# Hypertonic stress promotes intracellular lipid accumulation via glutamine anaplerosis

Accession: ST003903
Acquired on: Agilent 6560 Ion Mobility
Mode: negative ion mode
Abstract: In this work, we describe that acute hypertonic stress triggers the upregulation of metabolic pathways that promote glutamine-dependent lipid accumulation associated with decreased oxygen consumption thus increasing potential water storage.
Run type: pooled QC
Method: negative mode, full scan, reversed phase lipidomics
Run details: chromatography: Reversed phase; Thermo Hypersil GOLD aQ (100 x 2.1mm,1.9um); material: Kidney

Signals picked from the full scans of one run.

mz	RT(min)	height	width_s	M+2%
327.003	21.59	1.2e4	40	-
337.000	21.61	1.4e4	25	-
207.000	21.61	8.1e3	7	-
365.011	21.63	1.4e4	34	-
219.003	21.63	9.7e3	28	-
273.009	21.64	1.5e4	55	-
295.002	21.64	1.3e4	85	-
214.995	21.66	9.7e3	33	-
264.991	21.71	1.3e4	86	-
296.996	21.71	1.0e4	8	-
292.997	21.71	9.5e3	9	-
266.999	21.73	1.2e4	35	-
337.027	21.73	1.2e4	25	-
271.017	21.73	9.0e3	13	-
1053.069	21.78	9.7e3	389	-
202.995	21.78	8.0e3	54	-
369.034	21.79	1.0e4	13	-
337.008	21.83	1.4e4	28	-
218.988	21.83	1.2e4	63	-
207.005	21.83	8.1e3	12	-
305.020	21.84	1.2e4	19	-
304.998	21.86	1.4e4	19	-
329.161	21.86	1.0e4	315	-
297.001	21.89	1.2e4	14	-
557.028	21.91	1.5e4	448	-
315.007	21.91	1.4e4	51	-
745.042	21.91	1.3e4	156	-
299.149	21.91	8.3e3	11	-
369.008	21.92	1.6e4	15	-
242.991	21.92	1.6e4	71	-
244.985	21.92	1.2e4	8	-
270.998	21.92	9.9e3	8	-
395.013	21.94	1.3e4	7	-
251.002	21.96	1.0e4	33	-
238.995	21.96	8.7e3	7	-
325.185	21.97	1.7e4	443	-
263.010	21.97	1.1e4	10	-
315.003	22.02	1.1e4	12	-
230.997	22.04	1.1e4	8	-
271.004	22.04	1.0e4	8	-
207.005	22.04	8.6e3	69	-
369.033	22.06	1.0e4	7	-
286.999	22.07	1.8e4	246	-
443.016	22.07	1.3e4	101	-
305.006	22.11	1.3e4	9	-
327.001	22.11	1.2e4	38	-
315.007	22.11	1.2e4	12	-
409.010	22.11	1.2e4	55	-
311.169	22.12	1.4e4	393	-
583.029	22.16	1.5e4	63	-
214.995	22.16	8.8e3	64	-
266.988	22.17	1.2e4	49	-
305.021	22.19	1.1e4	16	-
215.128	22.21	8.9e3	122	-
259.001	22.22	2.4e4	457	-
303.005	22.22	1.3e4	70	-
271.004	22.22	1.1e4	14	-
296.996	22.22	1.1e4	10	-
255.004	22.22	1.1e4	9	-
297.016	22.22	8.3e3	10	-
373.186	22.24	8.7e3	246	-
178.994	22.24	7.9e3	33	-
242.988	22.26	1.4e4	7	-
263.002	22.26	1.2e4	86	-
241.007	22.27	1.6e4	141	-
297.002	22.27	1.4e4	42	-
283.004	22.27	1.3e4	75	-
264.996	22.27	1.3e4	13	-
218.988	22.27	1.1e4	6	-
257.175	22.27	8.5e3	42	-
431.228	22.29	8.4e3	147	-
1197.080	22.29	7.8e3	28	-
273.015	22.31	1.3e4	15	-
292.999	22.31	1.1e4	100	-
311.005	22.31	1.0e4	73	-
254.994	22.34	1.4e4	5	-
250.994	22.34	1.1e4	7	-
305.007	22.36	1.3e4	5	-
1167.078	22.36	7.9e3	64	-
244.985	22.37	1.3e4	9	-
369.034	22.37	1.0e4	13	-
299.001	22.39	1.5e4	68	-
315.007	22.39	1.3e4	35	-
267.005	22.39	1.1e4	49	-
243.123	22.39	9.3e3	49	-
439.014	22.41	1.3e4	150	-
270.999	22.41	1.0e4	7	-
218.988	22.41	9.8e3	13	-
251.010	22.41	8.0e3	7	-
483.019	22.46	1.6e4	63	-
219.004	22.46	9.6e3	13	-
255.024	22.46	7.8e3	30	-
401.007	22.47	1.7e4	12	-
273.010	22.47	1.4e4	30	-
523.023	22.47	1.1e4	27	-
279.002	22.47	1.1e4	42	-
251.003	22.47	9.8e3	28	-
274.998	22.49	1.4e4	30	-
254.989	22.49	1.4e4	10	-
244.998	22.49	1.3e4	14	-
176.998	22.49	1.3e4	308	-
230.988	22.49	1.2e4	30	-
243.160	22.49	1.1e4	388	-
231.004	22.49	1.1e4	29	-
260.997	22.49	8.8e3	34	-
337.000	22.51	1.4e4	12	-
304.995	22.51	1.2e4	9	-
127.040	22.51	8.7e3	52	-
369.034	22.52	1.0e4	15	-
335.008	22.54	1.3e4	28	-
199.000	22.54	8.8e3	45	-
170.988	22.54	7.8e3	14	-
327.000	22.56	1.2e4	23	-
305.007	22.57	1.2e4	10	-
212.997	22.57	1.1e4	34	-
295.002	22.57	1.0e4	21	-
329.005	22.59	1.1e4	19	-
211.000	22.59	8.6e3	46	-
271.006	22.59	8.5e3	5	-
417.016	22.60	1.3e4	13	-
457.018	22.60	9.8e3	22	-
257.175	22.60	8.0e3	28	-
267.000	22.62	1.0e4	7	-
111.045	22.62	8.8e3	83	-
313.238	22.62	8.1e3	41	-
235.002	22.64	8.0e3	29	-
245.001	22.67	1.2e4	5	-
804.574	22.67	1.0e4	37	-
596.526	22.69	2.0e4	7	-
357.190	22.69	8.5e3	72	-
243.123	22.70	8.5e3	34	-
345.155	22.77	8.2e3	41	-
872.637	22.80	2.5e4	16	21
774.549	22.80	1.0e4	18	-
159.976	22.80	1.0e4	25	-
317.160	22.80	9.5e3	110	-
315.144	22.80	8.5e3	38	-
786.529	22.82	2.4e4	19	-
814.560	22.82	1.7e4	17	-
870.622	22.82	1.6e4	16	-
301.006	22.82	9.5e3	17	-
257.139	22.82	8.5e3	63	-
842.590	22.84	2.2e4	16	-
387.202	22.84	9.4e3	92	-
802.560	22.85	1.7e4	20	-
369.002	22.85	9.0e3	11	-
840.575	22.85	8.2e3	16	-
245.103	22.85	8.2e3	31	-
787.532	22.87	1.3e4	19	-
761.517	22.90	2.0e4	19	-
359.004	22.90	7.8e3	15	-
215.092	22.92	1.6e4	37	-
259.118	22.92	1.5e4	33	-
231.087	22.94	2.3e4	21	-
273.098	22.94	8.7e3	22	-
145.051	22.95	1.6e4	21	-
100.933	22.95	1.1e4	31	-
506.333	23.12	1.7e4	4	-
146.965	23.14	1.3e4	25	-
184.950	23.40	1.1e4	19	31
136.983	23.45	1.2e4	29	-
210.949	23.48	7.9e3	26	-
206.972	23.58	1.6e4	80	-
180.988	27.38	1.3e4	28	-
244.992	27.43	8.5e3	15	-
276.994	27.66	1.3e4	53	-
421.187	27.86	2.2e4	8	-
201.113	27.88	8.9e3	12	-
245.001	27.93	1.0e4	23	-
230.988	28.00	1.2e4	44	-
236.997	28.13	8.7e3	100	-
242.989	28.15	1.3e4	106	-
245.001	28.18	7.8e3	9	-
257.003	28.24	7.8e3	72	-
254.987	28.24	7.8e3	33	-
280.998	28.26	8.1e3	8	-
262.995	28.28	9.7e3	39	-
301.004	28.33	9.4e3	83	-
294.993	28.33	8.8e3	10	-
269.001	28.36	9.9e3	114	-
274.996	28.39	8.9e3	36	-
215.128	28.44	1.4e4	9	-
387.020	28.44	9.2e3	53	-
254.990	28.44	8.3e3	7	-
369.003	28.46	9.2e3	59	-
286.995	28.51	8.9e3	11	-
280.997	28.58	8.6e3	22	-
262.999	28.66	8.1e3	7	-
327.001	28.69	9.2e3	42	-
276.995	28.71	8.3e3	21	-
298.999	28.79	9.9e3	48	-
405.015	28.81	1.6e4	97	-
321.008	28.81	9.0e3	88	-
274.997	28.81	8.8e3	53	-
262.995	28.81	7.9e3	12	-
387.012	28.83	9.0e3	33	-
331.004	28.83	8.5e3	6	-
445.017	28.86	7.9e3	52	-
303.000	28.91	8.5e3	21	-
355.016	28.93	1.2e4	85	-
337.001	28.93	8.8e3	8	-
515.022	28.94	8.5e3	30	-
451.013	29.01	1.1e4	7	-
229.144	29.02	1.5e4	10	-
349.004	29.04	8.6e3	33	-
447.021	29.07	9.7e3	61	-
469.022	29.09	1.1e4	62	-
407.009	29.11	7.8e3	42	-
264.992	29.12	8.9e3	36	-
304.999	29.14	1.1e4	35	-
301.000	29.14	9.4e3	19	-
375.003	29.14	8.6e3	29	-
292.993	29.22	8.7e3	23	-
240.991	29.22	7.9e3	8	-
451.006	29.29	1.0e4	7	-
483.017	29.29	1.0e4	13	-
501.023	29.29	1.0e4	50	-
336.999	29.29	1.0e4	10	-
513.021	29.32	9.9e3	56	-
385.011	29.32	9.6e3	84	-
343.001	29.41	8.1e3	62	-
337.003	29.42	9.1e3	36	-
347.004	29.42	7.9e3	43	-
375.000	29.47	9.7e3	10	-
431.014	29.49	9.7e3	77	-
327.003	29.51	8.0e3	21	-
531.021	29.54	1.0e4	65	-
243.160	29.56	2.0e4	10	-
475.019	29.62	8.6e3	68	-
268.999	29.64	7.9e3	16	-
207.139	29.69	7.8e3	9	-
511.234	29.79	8.4e3	9	-
336.999	29.82	1.0e4	14	-
